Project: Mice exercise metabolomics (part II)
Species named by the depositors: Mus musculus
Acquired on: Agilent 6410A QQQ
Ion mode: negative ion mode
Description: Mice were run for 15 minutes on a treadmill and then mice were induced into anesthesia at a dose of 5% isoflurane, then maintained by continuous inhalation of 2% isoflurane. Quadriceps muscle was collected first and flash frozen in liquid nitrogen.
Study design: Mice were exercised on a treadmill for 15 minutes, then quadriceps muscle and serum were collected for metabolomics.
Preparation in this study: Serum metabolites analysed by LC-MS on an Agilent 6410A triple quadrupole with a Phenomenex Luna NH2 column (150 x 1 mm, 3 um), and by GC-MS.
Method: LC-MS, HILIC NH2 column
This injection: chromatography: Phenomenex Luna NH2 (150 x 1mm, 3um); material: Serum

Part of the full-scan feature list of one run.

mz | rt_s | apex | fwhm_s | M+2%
439.056 | 524 | 3.9e3 | 19 | -
196.030 | 525 | 1.1e4 | 16 | -
152.003 | 525 | 5.7e3 | 17 | -
308.034 | 525 | 4.8e3 | 20 | -
196.029 | 526 | 1.1e4 | 10 | 6
292.061 | 527 | 2.3e4 | 21 | 8
128.038 | 527 | 7.2e3 | 26 | -
760.484 | 527 | 4.5e3 | 27 | -
145.064 | 528 | 2.1e5 | 22 | -
127.053 | 528 | 2.1e4 | 22 | -
313.116 | 530 | 1.7e4 | 16 | -
227.068 | 533 | 5.0e3 | 18 | -
167.046 | 534 | 1.1e4 | 29 | -
248.975 | 535 | 5.3e3 | 50 | -
747.478 | 536 | 2.0e4 | 27 | -
761.492 | 538 | 4.4e3 | 37 | -
125.001 | 540 | 6.8e3 | 15 | -
748.484 | 542 | 2.2e4 | 30 | -
157.126 | 543 | 5.1e3 | 45 | -
734.470 | 543 | 4.9e3 | 22 | -
207.072 | 544 | 1.5e4 | 61 | -
748.987 | 545 | 1.5e4 | 28 | -
255.237 | 545 | 1.2e4 | 32 | -
172.961 | 547 | 8.4e3 | 40 | -
261.138 | 548 | 1.1e4 | 22 | -
735.477 | 548 | 6.9e3 | 27 | -
154.951 | 549 | 4.9e3 | 34 | -
749.993 | 551 | 6.0e3 | 26 | -
735.979 | 552 | 5.8e3 | 24 | -
141.020 | 552 | 5.5e3 | 50 | -
175.046 | 554 | 2.5e4 | 54 | 7
736.987 | 554 | 6.8e3 | 22 | -
285.104 | 555 | 4.5e3 | 70 | -
59.016 | 557 | 4.0e3 | 71 | -
736.484 | 559 | 8.4e3 | 24 | -
723.478 | 560 | 1.9e4 | 19 | -
255.234 | 560 | 1.2e4 | 39 | -
737.491 | 562 | 7.2e3 | 24 | -
710.470 | 562 | 5.5e3 | 19 | -
157.124 | 564 | 4.9e3 | 46 | -
724.484 | 566 | 2.1e4 | 22 | -
711.477 | 569 | 6.1e3 | 22 | -
141.018 | 569 | 4.3e3 | 24 | -
738.498 | 569 | 4.2e3 | 27 | -
725.490 | 570 | 1.1e4 | 26 | -
154.063 | 572 | 2.4e4 | 28 | -
725.993 | 574 | 7.0e3 | 26 | -
712.483 | 577 | 4.3e3 | 26 | -
247.042 | 579 | 1.4e4 | 24 | -
248.975 | 581 | 5.9e3 | 128 | -
249.038 | 581 | 5.3e3 | 27 | -
261.059 | 581 | 4.0e3 | 21 | -
355.033 | 582 | 5.1e3 | 18 | -
131.047 | 585 | 9.7e3 | 18 | -
313.050 | 586 | 7.3e3 | 34 | 35
386.113 | 586 | 4.5e3 | 29 | -
247.117 | 586 | 3.9e3 | 7 | -
145.054 | 588 | 7.0e3 | 17 | -
297.074 | 589 | 4.2e4 | 25 | 34
559.179 | 591 | 9.1e3 | 28 | -
195.125 | 593 | 1.5e4 | 22 | -
568.268 | 593 | 5.5e3 | 8 | -
239.116 | 594 | 7.1e5 | 22 | 1
479.238 | 595 | 1.2e5 | 16 | 4
168.078 | 595 | 2.0e4 | 24 | -
517.194 | 595 | 1.7e4 | 20 | -
166.099 | 595 | 1.0e4 | 21 | -
501.220 | 596 | 1.2e5 | 19 | 4
763.324 | 596 | 2.7e4 | 16 | 9
779.298 | 596 | 8.2e3 | 17 | 18
1025.429 | 597 | 8.1e3 | 14 | -
367.103 | 599 | 4.7e3 | 19 | -
351.129 | 601 | 3.9e4 | 20 | -
115.022 | 605 | 1.3e4 | 22 | -
89.025 | 605 | 1.0e4 | 28 | -
352.133 | 605 | 6.2e3 | 19 | -
187.043 | 606 | 3.2e5 | 22 | 2
186.046 | 606 | 7.4e4 | 22 | -
293.034 | 606 | 1.1e4 | 11 | 8
201.039 | 607 | 6.9e4 | 13 | 2
1010.029 | 607 | 3.0e4 | 17 | 5
463.144 | 607 | 5.2e3 | 15 | -
217.013 | 607 | 5.1e3 | 12 | -
221.013 | 608 | 3.6e4 | 22 | -
146.984 | 608 | 4.5e3 | 16 | -
148.990 | 609 | 5.2e3 | 27 | -
301.096 | 609 | 4.1e3 | 33 | -
223.020 | 611 | 6.2e3 | 23 | -
373.113 | 613 | 4.4e3 | 24 | -
261.100 | 615 | 6.1e3 | 24 | -
232.072 | 616 | 4.6e3 | 26 | -
321.121 | 617 | 3.9e3 | 27 | -
171.029 | 618 | 7.6e3 | 42 | -
218.105 | 625 | 2.2e4 | 13 | -
128.039 | 633 | 1.1e4 | 11 | -
188.941 | 641 | 5.5e3 | 10 | -
173.106 | 641 | 4.2e3 | 53 | -
207.073 | 642 | 1.1e4 | 179 | -
309.061 | 646 | 3.9e3 | 8 | -
308.107 | 649 | 4.7e3 | 19 | -
247.083 | 651 | 5.1e4 | 23 | -
293.090 | 651 | 5.7e3 | 20 | -
765.241 | 651 | 4.2e3 | 13 | -
225.102 | 652 | 7.2e5 | 17 | 1
473.190 | 652 | 8.8e4 | 12 | 4
451.207 | 652 | 2.7e4 | 11 | 5
154.064 | 652 | 2.1e4 | 16 | -
495.171 | 652 | 2.0e4 | 15 | 5
721.277 | 652 | 1.9e4 | 11 | 8
181.111 | 652 | 1.8e4 | 18 | -
329.086 | 652 | 1.1e4 | 23 | -
969.365 | 652 | 6.1e3 | 9 | 16
389.108 | 652 | 4.3e3 | 19 | -
517.153 | 653 | 1.0e4 | 17 | 6
743.260 | 653 | 7.6e3 | 12 | 10
489.165 | 653 | 4.9e3 | 12 | -
307.105 | 654 | 3.2e4 | 18 | -
240.040 | 655 | 3.9e3 | 31 | -
539.135 | 656 | 4.1e3 | 19 | -
269.066 | 657 | 9.5e3 | 30 | -
59.017 | 670 | 9.5e3 | 114 | -
141.020 | 671 | 3.4e4 | 105 | -
176.987 | 679 | 8.8e3 | 94 | -
135.034 | 696 | 7.6e3 | 24 | -
188.943 | 697 | 6.3e3 | 60 | -
203.107 | 701 | 4.8e3 | 11 | -
966.001 | 719 | 1.3e4 | 251 | -
145.102 | 721 | 9.6e3 | 40 | -
195.054 | 721 | 4.3e3 | 13 | -
116.967 | 738 | 4.3e3 | 136 | -
151.031 | 742 | 2.3e4 | 17 | -
195.056 | 751 | 1.3e4 | 12 | -
669.461 | 769 | 4.9e3 | 12 | -
357.110 | 781 | 5.6e3 | 9 | -
255.238 | 782 | 5.6e3 | 46 | -
154.952 | 791 | 9.6e3 | 132 | -
154.017 | 798 | 1.1e4 | 8 | -
132.035 | 799 | 5.9e4 | 10 | 1
169.992 | 799 | 4.2e3 | 9 | -
167.024 | 803 | 9.6e3 | 7 | -
167.027 | 804 | 8.6e3 | 11 | -
146.050 | 809 | 2.2e5 | 10 | 1
128.039 | 809 | 2.4e4 | 10 | -
168.032 | 809 | 2.1e4 | 11 | -
315.085 | 809 | 1.4e4 | 9 | -
331.059 | 809 | 8.1e3 | 6 | 13
353.041 | 809 | 4.2e3 | 8 | -
184.006 | 810 | 1.2e4 | 10 | -
132.036 | 814 | 3.9e3 | 12 | -
141.022 | 814 | 3.9e3 | 54 | -
540.058 | 815 | 1.5e4 | 10 | -
662.104 | 816 | 1.2e4 | 10 | 7
138.947 | 860 | 4.3e3 | 49 | -
248.978 | 863 | 4.5e3 | 58 | -
138.946 | 868 | 4.0e3 | 16 | -
154.950 | 869 | 9.5e3 | 34 | -
220.892 | 877 | 6.5e3 | 49 | -
140.018 | 877 | 4.2e3 | 11 | -
138.948 | 879 | 4.3e3 | 82 | -
220.894 | 880 | 7.0e3 | 35 | -
188.908 | 883 | 5.9e3 | 42 | -
248.980 | 883 | 4.2e3 | 23 | -
154.950 | 884 | 8.9e3 | 13 | -
154.921 | 887 | 6.2e3 | 57 | -
236.867 | 888 | 1.1e4 | 55 | -
210.920 | 889 | 4.2e3 | 69 | -
188.911 | 895 | 5.9e3 | 118 | -
175.048 | 909 | 2.3e4 | 353 | -
272.096 | 912 | 1.0e4 | 10 | -
366.020 | 912 | 6.1e3 | 14 | -
306.083 | 913 | 2.5e5 | 10 | 6
344.038 | 913 | 4.2e4 | 12 | 14
328.064 | 913 | 1.1e4 | 12 | 7
272.094 | 913 | 1.0e4 | 7 | -
651.120 | 913 | 6.7e3 | 9 | 24
381.994 | 914 | 1.1e4 | 13 | 21
431.234 | 919 | 1.5e4 | 10 | -
417.219 | 920 | 7.6e3 | 9 | 11
343.220 | 921 | 5.0e3 | 11 | -
403.204 | 922 | 4.5e3 | 10 | -
207.076 | 925 | 1.2e4 | 175 | -
315.189 | 925 | 6.8e3 | 10 | -
248.979 | 926 | 4.8e3 | 68 | -
255.239 | 929 | 5.7e3 | 138 | -
327.255 | 933 | 4.0e3 | 8 | -
307.147 | 937 | 3.9e3 | 6 | -
154.952 | 938 | 1.3e4 | 81 | -
285.212 | 938 | 6.4e3 | 8 | -
232.928 | 940 | 4.2e3 | 36 | -
329.039 | 940 | 3.9e3 | 8 | -
263.120 | 942 | 5.4e3 | 11 | -
210.920 | 944 | 6.6e3 | 69 | -
243.165 | 945 | 8.4e3 | 7 | -
205.078 | 945 | 7.8e3 | 11 | -
344.027 | 945 | 3.9e3 | 6 | -
172.964 | 946 | 2.5e4 | 141 | -
174.048 | 947 | 1.6e4 | 7 | -
201.118 | 948 | 8.9e3 | 11 | -
215.134 | 948 | 8.2e3 | 7 | -
161.052 | 949 | 7.3e3 | 6 | -
